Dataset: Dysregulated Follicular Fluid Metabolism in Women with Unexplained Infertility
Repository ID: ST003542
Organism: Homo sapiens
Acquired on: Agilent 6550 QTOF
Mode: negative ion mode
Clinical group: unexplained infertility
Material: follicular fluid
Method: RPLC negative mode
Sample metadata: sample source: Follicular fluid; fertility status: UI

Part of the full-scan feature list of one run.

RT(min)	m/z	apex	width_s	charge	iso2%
16.79	688.9511	2.7e3	14	-	-
16.79	819.5411	2.5e3	222	-	-
16.79	819.6102	2.0e3	11	-	-
16.79	846.6292	1.8e3	11	-	-
16.79	735.5194	1.8e3	13	-	-
16.79	822.6256	1.6e3	8	-	-
16.79	823.5662	1.4e3	11	-	-
16.79	765.5612	1.4e3	13	-	-
16.84	638.9556	2.8e3	15	-	-
16.84	538.9616	2.8e3	14	-	-
16.84	588.9572	2.7e3	14	-	-
16.84	841.5332	1.7e3	11	-	-
16.84	687.5422	1.6e3	13	-	-
16.86	488.9662	2.3e3	19	-	-
16.95	141.8893	3.0e3	80	-	-
16.95	540.3290	2.5e3	18	1	-
16.95	110.9066	2.2e3	35	-	-
16.95	380.9867	2.1e3	11	-	-
16.95	330.9864	2.0e3	14	-	-
16.95	377.2562	1.3e3	10	-	-
16.95	316.7210	9.4e2	13	-	-
16.95	108.9006	9.2e2	17	-	-
16.95	568.3588	8.9e2	9	-	-
16.96	506.3220	2.0e3	18	-	-
16.96	528.2975	2.0e3	18	1	-
16.96	112.9044	1.5e3	18	-	-
16.96	264.7839	1.4e3	21	-	-
16.96	255.2311	1.2e3	18	-	-
16.96	400.9959	1.1e3	11	-	-
16.96	294.9891	1.0e3	11	-	-
16.96	602.3002	9.9e2	15	-	-
16.96	144.9902	8.0e2	15	-	-
16.96	519.0033	8.0e2	6	-	-
16.96	640.1987	7.2e2	11	-	-
16.96	165.0168	6.0e2	15	-	-
16.96	145.0080	5.9e2	13	-	-
16.98	642.1975	7.9e2	11	-	-
16.98	616.2880	7.5e2	11	-	-
16.98	604.3038	6.0e2	5	-	-
16.98	191.8153	5.5e2	19	-	-
